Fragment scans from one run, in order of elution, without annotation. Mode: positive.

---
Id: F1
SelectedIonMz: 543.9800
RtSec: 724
mz: [109.1015, 205.2034, 231.0592, 257.1176, 299.7020, 355.2254, 357.1824, 374.9468, 375.1786, 449.2942, 503.0182, 505.3457, 509.6119, 527.3707]
intensity: [399, 555, 444, 533, 999, 444, 732, 444, 666, 732, 488, 444, 444, 444]

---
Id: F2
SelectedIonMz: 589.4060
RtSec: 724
mz: [174.9371, 195.1091, 233.0701, 235.1163, 247.0647, 261.1263, 277.1461, 287.0882, 310.2122, 358.9550, 395.9741, 416.7506, 427.2262, 485.3202, 512.5220, 543.4053, 571.9468, 583.3929]
intensity: [567, 999, 567, 648, 756, 783, 729, 540, 756, 540, 540, 594, 540, 810, 540, 486, 567, 486]

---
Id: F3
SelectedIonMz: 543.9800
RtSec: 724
mz: [90.0631, 144.0745, 146.9062, 176.1050, 231.1004, 273.1470, 282.3527, 341.2217, 353.3633, 361.9728, 425.2819, 425.7058, 436.2146, 437.2507, 468.7281, 483.3120, 485.3299, 496.3814, 502.0315, 503.2856, 503.3255, 524.3267, 527.2994, 537.2087]
intensity: [526, 814, 473, 578, 788, 683, 526, 999, 683, 841, 473, 657, 500, 552, 500, 526, 473, 867, 920, 526, 631, 526, 552, 500]

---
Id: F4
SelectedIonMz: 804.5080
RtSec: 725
mz: [312.1132, 402.9488, 526.3835, 552.4139, 570.5742, 608.3398, 627.1974, 654.8921, 698.9696, 723.3445, 757.7569, 769.2020, 804.4972]
intensity: [52, 58, 89, 50, 60, 63, 50, 52, 63, 115, 73, 136, 999]

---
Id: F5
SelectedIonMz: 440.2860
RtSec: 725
mz: [99.0834, 111.0858, 125.1270, 131.0085, 140.0714, 159.0473, 185.0075, 195.1356, 227.0015, 245.1691, 245.1814, 246.1916, 247.1366, 255.0924, 256.1621, 287.0956, 319.1556, 335.2426, 360.1735, 366.2919, 382.2947, 384.2564, 385.2561, 398.0629, 399.1943, 399.2684, 399.2903, 423.2992]
intensity: [232, 314, 314, 244, 372, 395, 221, 767, 256, 290, 267, 221, 999, 221, 256, 209, 209, 453, 279, 209, 918, 918, 290, 290, 721, 209, 232, 256]

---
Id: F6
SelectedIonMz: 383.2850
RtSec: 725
mz: [97.0603, 98.9232, 105.0272, 109.0239, 121.1007, 137.0537, 139.0430, 183.0759, 219.0363, 235.1351, 243.1685, 267.0883, 301.0816, 301.1852, 303.1688, 325.0900, 336.2364, 338.1803, 342.0165, 342.2817, 343.0219, 343.2046, 343.2245]
intensity: [444, 888, 577, 466, 888, 599, 910, 999, 422, 400, 444, 599, 510, 710, 400, 732, 488, 488, 422, 466, 910, 400, 865]

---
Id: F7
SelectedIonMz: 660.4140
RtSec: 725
mz: [80.9554, 104.0217, 112.1144, 131.0697, 157.0896, 163.1065, 171.1003, 210.1123, 213.1118, 213.1227, 264.2759, 364.7847, 442.2831, 443.3083, 455.3440, 455.3611, 458.3018, 461.2795, 483.1148, 483.3744, 484.3898, 489.6968, 492.2808, 516.3677, 567.6782, 620.4852, 625.4304, 660.4185]
intensity: [175, 35, 43, 43, 37, 35, 35, 39, 37, 35, 39, 35, 39, 35, 49, 39, 37, 45, 35, 104, 35, 53, 45, 35, 41, 98, 140, 999]

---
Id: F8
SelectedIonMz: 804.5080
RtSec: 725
mz: [101.0550, 131.1068, 316.0126, 334.7767, 393.0026, 523.2766, 558.8810, 591.3615, 634.7315, 716.9547, 727.4362, 804.5074]
intensity: [40, 42, 40, 40, 44, 80, 42, 46, 46, 40, 42, 999]

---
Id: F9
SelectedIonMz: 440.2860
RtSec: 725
mz: [96.0586, 97.1006, 117.0634, 139.0795, 177.1223, 185.0451, 195.1416, 233.0066, 243.1438, 245.1795, 301.0984, 329.1942, 353.0430, 356.1818, 384.2565, 395.3049, 399.1974, 400.2834, 422.2999, 423.3095, 440.2816]
intensity: [365, 317, 285, 412, 285, 317, 285, 285, 285, 555, 380, 396, 317, 285, 999, 317, 285, 317, 285, 285, 460]

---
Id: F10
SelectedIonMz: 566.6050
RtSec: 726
mz: [100.1207, 138.0936, 155.1811, 194.1492, 210.1220, 224.0396, 226.9512, 247.0478, 277.1888, 301.1735, 303.0564, 318.1533, 325.1861, 327.2063, 340.0103, 343.2039, 367.2361, 379.3291, 394.3152, 435.2010, 443.7994, 443.8595, 449.2012, 449.2279, 464.0216, 514.6967, 522.5906, 526.3102, 550.3719]
intensity: [517, 310, 345, 362, 413, 396, 362, 413, 568, 362, 723, 413, 345, 345, 327, 413, 345, 465, 362, 310, 792, 448, 345, 362, 671, 482, 999, 396, 396]

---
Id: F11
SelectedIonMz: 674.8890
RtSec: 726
mz: [111.0528, 113.0576, 133.0876, 174.0875, 207.1339, 219.1579, 235.0914, 247.1631, 252.1599, 252.9005, 270.1224, 281.1615, 331.2107, 341.0323, 360.7774, 362.0395, 381.2523, 383.1940, 444.3185, 449.8830, 453.1003, 500.9596, 538.1957, 554.2346, 621.4265, 641.4164]
intensity: [676, 529, 529, 529, 529, 647, 647, 529, 558, 588, 529, 529, 735, 529, 558, 588, 558, 999, 705, 794, 558, 764, 558, 529, 794, 941]

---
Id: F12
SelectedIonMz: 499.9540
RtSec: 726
mz: [100.1078, 116.0569, 137.0309, 207.1049, 225.8886, 234.1500, 244.1541, 263.1954, 307.8518, 345.1001, 347.1325, 411.2567, 414.3027, 442.0075, 459.3083, 459.3259, 460.3572, 477.3160, 482.2907]
intensity: [410, 339, 446, 642, 428, 482, 339, 321, 428, 999, 410, 874, 517, 357, 668, 321, 410, 357, 375]

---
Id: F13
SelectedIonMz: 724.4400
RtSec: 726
mz: [133.0797, 221.1404, 230.1529, 301.1414, 341.7783, 382.1631, 411.0143, 426.2993, 448.2680, 488.0577, 499.7446, 505.3544, 514.6562, 588.9044, 604.3831, 639.2654, 692.8023, 694.4321, 694.9543, 698.9178, 724.4490]
intensity: [22, 28, 23, 28, 31, 25, 24, 24, 23, 33, 51, 60, 26, 22, 69, 22, 31, 20, 47, 24, 999]

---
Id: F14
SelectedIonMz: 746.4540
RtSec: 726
mz: [198.9333, 465.2707, 503.4427, 548.3267, 585.0118, 591.3651, 664.9702, 666.3263, 694.9322, 705.4383, 706.6039, 716.9575, 718.4805, 721.4101, 728.4925, 746.4597]
intensity: [31, 27, 32, 34, 36, 34, 27, 27, 35, 28, 48, 87, 29, 25, 86, 999]

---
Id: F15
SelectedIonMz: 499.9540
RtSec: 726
mz: [133.0947, 161.0173, 174.0110, 184.8957, 193.0749, 223.8818, 246.1279, 263.9661, 264.0825, 277.1376, 293.1861, 315.1205, 316.1593, 339.9978, 352.9699, 411.2896, 417.2327, 418.3956, 441.1477, 454.3726, 455.3799, 459.3232, 459.3972, 464.1597, 465.2646, 482.3312]
intensity: [440, 416, 226, 238, 250, 297, 238, 214, 250, 286, 226, 238, 226, 214, 250, 214, 238, 999, 238, 238, 238, 262, 333, 369, 214, 226]

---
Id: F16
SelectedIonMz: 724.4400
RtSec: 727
mz: [102.0631, 133.0882, 158.0944, 195.0596, 226.0229, 227.1588, 233.1742, 247.2124, 296.0495, 298.2448, 301.0729, 377.0968, 477.9646, 480.1418, 484.7155, 588.3380, 601.2889, 651.3593, 664.9769, 694.9435, 694.9572, 695.4416, 702.4135]
intensity: [392, 357, 446, 321, 642, 482, 375, 321, 375, 713, 321, 856, 678, 357, 553, 500, 321, 410, 375, 428, 785, 999, 357]

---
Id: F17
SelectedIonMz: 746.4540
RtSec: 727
mz: [103.0551, 127.1476, 173.1204, 378.9442, 395.2366, 486.1727, 492.2503, 505.2312, 513.9000, 642.4023, 712.7169, 716.9547, 717.4698, 723.4493, 724.4647, 746.4606]
intensity: [32, 46, 43, 82, 32, 67, 67, 48, 44, 31, 32, 31, 31, 34, 58, 999]

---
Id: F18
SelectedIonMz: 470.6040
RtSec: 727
mz: [69.0672, 140.0454, 175.9624, 207.0122, 218.0201, 218.9921, 249.1749, 272.0268, 276.8896, 301.0498, 364.1155, 371.1748, 390.1707, 412.9746, 429.2135, 429.2942, 429.8143, 431.2162, 433.2941, 435.3481, 436.4083, 451.0093]
intensity: [409, 590, 590, 409, 477, 795, 545, 454, 409, 454, 431, 818, 726, 431, 431, 431, 659, 999, 568, 500, 409, 545]

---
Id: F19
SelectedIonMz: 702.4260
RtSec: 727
mz: [166.1223, 177.1103, 221.1459, 263.0907, 281.7949, 333.2784, 333.2894, 358.3765, 427.2894, 437.4930, 441.2901, 459.2814, 460.2993, 491.1505, 503.2957, 504.3088, 530.3392, 586.4211, 639.5543, 642.6859, 643.5992, 661.7072, 667.3260, 684.4846, 702.4318]
intensity: [24, 22, 21, 23, 28, 17, 19, 37, 21, 18, 20, 19, 23, 23, 20, 25, 23, 17, 36, 17, 27, 28, 19, 18, 999]

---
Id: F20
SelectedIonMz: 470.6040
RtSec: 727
mz: [71.0824, 149.0258, 167.1188, 207.0616, 227.8814, 233.0617, 235.1142, 243.1363, 253.1751, 257.1424, 259.1220, 288.1401, 303.2809, 319.1553, 345.1408, 349.1939, 354.9677, 355.0886, 413.0011, 428.3055, 430.2326, 430.2907, 431.3500, 455.1250]
intensity: [290, 304, 348, 290, 999, 304, 348, 304, 290, 348, 348, 304, 449, 478, 290, 420, 304, 825, 420, 261, 333, 333, 434, 290]

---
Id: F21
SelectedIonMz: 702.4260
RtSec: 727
mz: [73.0631, 89.0598, 117.0902, 133.0860, 175.0925, 229.0144, 245.1518, 295.0944, 314.2996, 371.1137, 371.9208, 385.8154, 425.7488, 463.1634, 531.3462, 577.8752, 642.4269, 665.9377, 673.4258, 673.9436, 675.1019, 680.9079]
intensity: [404, 369, 238, 214, 309, 393, 999, 238, 250, 250, 214, 297, 273, 321, 214, 476, 416, 547, 214, 345, 333, 273]

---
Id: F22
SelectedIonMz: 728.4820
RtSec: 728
mz: [177.1085, 233.1836, 296.1281, 431.3971, 482.0437, 485.2893, 560.2197, 629.1886, 646.9765, 683.2175, 688.9768, 694.4519, 694.9456, 695.4482, 705.9238, 728.4900]
intensity: [122, 140, 110, 146, 116, 165, 152, 110, 122, 146, 134, 530, 999, 500, 110, 420]

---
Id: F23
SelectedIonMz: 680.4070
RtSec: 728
mz: [71.0887, 89.0501, 89.0611, 89.0689, 96.9928, 112.1147, 133.0868, 141.0672, 199.1210, 284.2657, 289.1214, 305.1038, 306.1175, 311.2976, 323.1693, 379.1779, 379.2337, 417.8285, 603.5217, 607.4016, 621.9460, 622.9821, 650.4235, 650.9230, 652.3969, 658.3984]
intensity: [313, 343, 313, 358, 328, 999, 283, 328, 268, 283, 358, 283, 507, 373, 268, 283, 343, 313, 552, 268, 492, 283, 432, 388, 373, 552]

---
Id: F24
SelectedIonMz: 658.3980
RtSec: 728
mz: [87.0411, 118.0961, 131.0686, 168.1032, 177.1096, 178.1124, 207.1351, 208.1355, 208.1426, 216.1334, 221.1479, 248.2698, 282.1825, 287.1661, 292.2538, 310.7164, 347.1133, 393.2570, 412.2722, 443.2909, 459.2762, 461.3033, 487.5348, 491.2725, 522.9478, 545.8334, 548.7197, 572.0123, 594.4559, 601.5110, 607.3605, 613.3663, 635.6400, 640.4814]
intensity: [608, 608, 391, 478, 565, 543, 500, 483, 521, 521, 391, 413, 565, 608, 391, 456, 413, 630, 500, 391, 391, 999, 434, 847, 521, 521, 608, 587, 434, 825, 695, 391, 434, 434]

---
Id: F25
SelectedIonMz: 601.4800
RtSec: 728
mz: [59.0524, 80.9489, 117.0265, 117.0929, 146.0932, 177.1094, 197.0859, 206.1319, 230.1257, 233.1657, 249.8929, 264.1665, 275.9666, 309.0830, 328.0867, 337.9726, 431.2634, 445.2755, 463.3117, 480.1552, 485.3012, 515.2670, 519.1906, 541.4487, 550.5567, 565.3647, 570.3750, 578.6764, 581.4055, 590.9495]
intensity: [304, 263, 263, 276, 290, 622, 456, 249, 304, 401, 318, 999, 373, 276, 318, 290, 263, 332, 318, 345, 290, 511, 263, 249, 276, 387, 539, 263, 276, 401]

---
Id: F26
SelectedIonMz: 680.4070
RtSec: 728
mz: [113.0639, 131.0677, 133.0860, 155.1041, 175.1516, 190.9779, 199.1207, 250.9148, 336.2213, 405.1738, 428.3049, 443.2286, 445.1347, 445.9715, 467.2881, 498.8349, 499.3142, 530.8967, 534.3630, 548.1998, 577.0137, 579.2971, 599.3574, 607.4318, 623.3355, 624.3871, 637.3502, 650.4072, 650.9323, 651.4077, 651.4334]
intensity: [373, 249, 203, 249, 294, 203, 226, 203, 226, 350, 667, 249, 339, 237, 203, 350, 362, 226, 328, 215, 452, 215, 226, 203, 283, 215, 271, 271, 588, 226, 999]

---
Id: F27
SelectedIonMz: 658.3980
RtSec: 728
mz: [85.1069, 89.0571, 109.1036, 113.0590, 133.0905, 139.1507, 147.0699, 193.1304, 209.0692, 221.1394, 313.3141, 315.1598, 336.2603, 362.1789, 385.1760, 438.2895, 459.2863, 491.2608, 491.2809, 544.3279, 560.8225, 601.3093, 628.9082, 636.8819]
intensity: [529, 999, 306, 270, 705, 282, 212, 588, 400, 458, 517, 247, 235, 212, 212, 400, 506, 235, 673, 212, 270, 294, 212, 353]

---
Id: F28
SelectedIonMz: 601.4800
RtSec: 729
mz: [134.0895, 140.0698, 157.1216, 177.1138, 184.8842, 206.8863, 221.1642, 230.0460, 264.1718, 299.2109, 324.1558, 329.1769, 331.2123, 372.2672, 413.3214, 437.0438, 473.9507, 491.3027, 507.8084, 543.3738, 555.3514, 557.3569, 557.3709, 561.2231, 584.9933, 587.0456]
intensity: [397, 397, 454, 889, 341, 757, 435, 492, 530, 378, 341, 378, 397, 473, 587, 341, 454, 378, 416, 757, 662, 397, 999, 871, 360, 341]

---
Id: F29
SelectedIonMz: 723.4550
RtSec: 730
mz: [150.0909, 213.1102, 301.1069, 310.8607, 385.1915, 395.8980, 410.8126, 411.3919, 447.0784, 477.3563, 485.0750, 490.6527, 493.4666, 584.8699, 603.5130, 604.5566, 706.2831, 714.9446, 723.4536]
intensity: [128, 171, 157, 193, 385, 399, 150, 135, 128, 150, 577, 150, 135, 128, 157, 178, 299, 143, 999]

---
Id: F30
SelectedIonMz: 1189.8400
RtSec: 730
mz: [497.2061, 783.3484, 876.8332, 1038.2606, 1168.1838]
intensity: [594, 999, 540, 594, 513]

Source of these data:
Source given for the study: cover crops
Preparation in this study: Root exudates analyzed by UPLC coupled to Xevo G2-XS Q-TOF mass spectrometer in fast DDA mode.
This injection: material: root exudate
Project: CoverCrop RootExudates LCMS/MS DDA
